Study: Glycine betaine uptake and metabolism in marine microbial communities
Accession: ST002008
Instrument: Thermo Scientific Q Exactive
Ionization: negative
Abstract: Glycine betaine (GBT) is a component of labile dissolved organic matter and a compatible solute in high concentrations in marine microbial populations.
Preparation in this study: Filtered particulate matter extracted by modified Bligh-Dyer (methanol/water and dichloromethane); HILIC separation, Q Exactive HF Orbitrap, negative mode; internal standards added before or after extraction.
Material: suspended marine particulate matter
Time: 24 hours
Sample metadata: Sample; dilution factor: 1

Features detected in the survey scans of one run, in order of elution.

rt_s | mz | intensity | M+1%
945 | 184.9374 | 1.2e5 | -
945 | 141.0005 | 1.1e5 | -
946 | 60.8696 | 6.2e5 | -
946 | 111.0553 | 1.5e5 | -
946 | 294.9040 | 1.2e5 | -
948 | 227.9547 | 2.1e5 | -
948 | 108.0192 | 1.3e5 | -
948 | 96.0079 | 9.2e4 | -
949 | 249.9702 | 1.3e5 | -
949 | 289.8972 | 1.2e5 | -
950 | 90.0085 | 1.7e5 | -
950 | 202.0731 | 1.5e5 | -
950 | 121.0396 | 1.1e5 | -
950 | 293.1762 | 9.5e4 | -
951 | 236.9148 | 1.2e5 | -
952 | 150.0664 | 3.9e5 | -
952 | 186.0781 | 2.7e5 | -
952 | 144.0559 | 2.0e5 | -
952 | 177.0774 | 1.9e5 | -
952 | 138.0663 | 1.7e5 | -
952 | 297.8860 | 1.4e5 | -
952 | 137.0347 | 1.2e5 | -
953 | 206.9521 | 1.6e5 | -
953 | 312.9021 | 1.6e5 | -
953 | 88.0028 | 1.3e5 | -
954 | 114.9351 | 2.0e5 | -
955 | 84.0079 | 1.4e5 | -
955 | 315.8836 | 1.3e5 | -
955 | 294.8773 | 1.1e5 | -
957 | 61.0269 | 3.4e5 | -
957 | 277.8902 | 1.4e5 | -
958 | 264.8997 | 1.8e5 | -
958 | 85.0283 | 1.1e5 | -
958 | 339.8708 | 1.0e5 | -
958 | 289.8971 | 9.6e4 | -
958 | 121.0284 | 3.2e5 | -
958 | 227.9507 | 2.0e5 | -
959 | 165.0186 | 5.7e5 | -
959 | 338.8963 | 1.5e5 | -
959 | 112.9981 | 1.2e5 | -
959 | 146.0238 | 1.0e5 | -
961 | 105.9348 | 1.4e5 | -
962 | 61.0040 | 2.2e5 | -
962 | 297.8858 | 1.4e5 | -
962 | 330.8717 | 1.3e5 | -
962 | 125.8989 | 1.1e5 | -
964 | 227.9542 | 2.0e5 | -
964 | 304.9207 | 1.4e5 | -
965 | 60.9790 | 2.0e5 | -
965 | 203.9285 | 1.5e5 | -
966 | 61.0049 | 2.0e5 | -
966 | 199.1700 | 8.9e4 | -
967 | 61.0020 | 3.3e5 | -
967 | 60.9566 | 3.0e5 | -
967 | 328.8794 | 1.5e5 | -
967 | 184.9373 | 1.3e5 | -
967 | 138.0188 | 1.1e5 | -
968 | 277.8896 | 1.2e5 | -
968 | 119.0240 | 8.5e4 | -
968 | 394.8510 | 7.8e4 | -
969 | 253.9027 | 1.6e5 | -
969 | 141.0005 | 1.0e5 | -
970 | 288.8869 | 9.3e4 | -
971 | 99.0188 | 1.2e5 | -
971 | 93.0082 | 1.0e5 | -
972 | 224.9067 | 1.1e5 | -
973 | 129.0911 | 1.0e5 | -
974 | 256.8906 | 2.2e5 | -
974 | 314.8814 | 9.1e4 | -
974 | 187.0619 | 9.0e4 | -
974 | 78.9176 | 7.3e4 | -
975 | 111.0189 | 1.1e5 | -
975 | 144.0558 | 1.0e5 | -
976 | 198.0781 | 1.6e5 | -
976 | 61.0049 | 1.5e5 | -
976 | 149.0459 | 1.5e5 | -
976 | 173.0825 | 1.3e5 | -
976 | 300.8943 | 8.0e4 | -
977 | 112.9844 | 1.3e5 | -
977 | 112.9981 | 1.0e5 | -
978 | 190.9181 | 1.1e5 | -
979 | 236.9148 | 1.4e5 | -
980 | 265.9103 | 1.9e5 | -
980 | 235.9044 | 1.7e5 | -
980 | 289.8973 | 1.4e5 | -
982 | 122.0348 | 5.0e5 | -
982 | 120.0556 | 4.5e5 | -
982 | 133.0510 | 3.1e5 | -
982 | 111.0553 | 2.9e5 | -
982 | 121.0396 | 2.5e5 | -
982 | 339.9045 | 1.9e5 | -
982 | 93.0082 | 1.8e5 | -
982 | 146.0715 | 1.6e5 | -
982 | 101.0233 | 1.5e5 | -
983 | 184.9373 | 1.3e5 | -
984 | 99.9247 | 8.4e4 | -
985 | 60.8695 | 4.8e5 | -
986 | 94.9919 | 4.5e5 | -
988 | 109.9408 | 9.7e4 | -
989 | 312.9020 | 1.5e5 | -
